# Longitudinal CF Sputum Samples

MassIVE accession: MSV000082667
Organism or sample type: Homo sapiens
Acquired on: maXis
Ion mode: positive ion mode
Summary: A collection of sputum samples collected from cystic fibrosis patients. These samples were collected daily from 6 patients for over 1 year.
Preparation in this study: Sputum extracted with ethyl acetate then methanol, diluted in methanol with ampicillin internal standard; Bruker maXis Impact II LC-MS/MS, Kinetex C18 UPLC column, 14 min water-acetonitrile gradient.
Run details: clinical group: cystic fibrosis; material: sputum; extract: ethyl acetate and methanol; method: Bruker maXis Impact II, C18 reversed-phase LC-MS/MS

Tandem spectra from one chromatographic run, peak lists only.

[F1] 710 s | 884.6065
<mass>171.0989 184.0750 283.0132 622.3834 717.6305 746.5578 828.6017 881.7759 882.6523 884.6085</mass>
<ab>55 169 49 62 48 45 45 45 55 1000</ab>

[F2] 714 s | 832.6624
<mass>124.9981 146.9806 184.0725 185.0743 339.2949 361.2751 647.4979 648.5085 649.5268 771.4927 776.5979 777.6002 830.5688 832.6621</mass>
<ab>51 157 1000 102 40 82 185 39 88 113 62 46 133 142</ab>

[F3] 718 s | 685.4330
<mass>123.0220 180.1851 211.0930 254.1099 259.1158 271.0667 329.1555 343.1691 399.2023 440.2457 449.3627 581.5394 609.3773 685.4329</mass>
<ab>32 35 42 46 38 30 36 35 31 39 33 30 48 1000</ab>

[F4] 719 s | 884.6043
<mass>139.0792 184.0725 185.0761 332.2747 335.1696 424.2225 453.0635 795.4689 816.5861 820.6255 880.7088 881.7231 882.6898 884.6105</mass>
<ab>51 724 180 47 45 50 42 53 64 42 46 69 45 1000</ab>

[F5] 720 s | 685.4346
<mass>155.1133 165.1297 184.0777 221.1126 239.1156 253.1386 255.1185 311.1606 353.1587 363.1708 369.1886 553.3002 683.4199 685.4339</mass>
<ab>47 43 64 43 44 47 60 37 36 36 66 37 45 1000</ab>

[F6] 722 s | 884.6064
<mass>146.9822 163.1113 184.0724 185.0729 186.0813 207.1140 283.0154 395.2059 573.5258 647.5228 666.4689 880.7184 881.7166 884.6085</mass>
<ab>68 65 924 55 61 64 128 79 60 67 55 95 118 1000</ab>

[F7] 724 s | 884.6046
<mass>123.0793 161.0902 184.0725 185.0815 191.1323 283.0111 368.3466 711.5779 816.5786 826.7064 880.6955 881.7158 882.7275 884.6088</mass>
<ab>69 91 616 59 52 81 61 59 56 57 128 88 93 1000</ab>

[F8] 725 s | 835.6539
<mass>146.9838 184.0723 185.0727 648.5036 649.5196 651.5272 652.5936 775.5298 776.5866 831.5733 832.5817 832.6669 833.5768 835.6638</mass>
<ab>125 1000 77 82 73 100 94 141 128 95 107 65 61 191</ab>

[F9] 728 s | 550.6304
<mass>113.0579 193.0807 194.0901 263.1658 268.2996 281.0443 289.1384 293.1666 294.1699 295.3165 305.1324 307.1541 395.2019 550.6279</mass>
<ab>57 55 50 54 264 62 51 56 49 57 87 63 55 1000</ab>

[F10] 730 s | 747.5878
<mass>119.0837 164.0087 184.0731 185.0775 339.2873 361.2710 603.5309 605.5459 606.5480 609.5227 703.4711 705.4725 707.5054 744.5692</mass>
<ab>30 43 1000 48 27 89 57 290 110 26 40 26 68 39</ab>

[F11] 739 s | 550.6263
<mass>165.0921 209.1204 249.1463 265.1104 295.1437 296.2976 299.3466 307.1509 308.2143 361.2719 365.1625 377.2243 548.2787 550.6243</mass>
<ab>51 54 57 55 62 65 57 64 52 61 52 93 61 1000</ab>

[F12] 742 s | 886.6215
<mass>86.0980 179.1432 184.0750 283.0209 315.1812 352.2206 433.3516 455.3353 501.2484 757.5172 815.7421 830.5617 884.6072 886.6223</mass>
<ab>83 77 248 104 79 76 90 70 99 86 84 104 585 1000</ab>
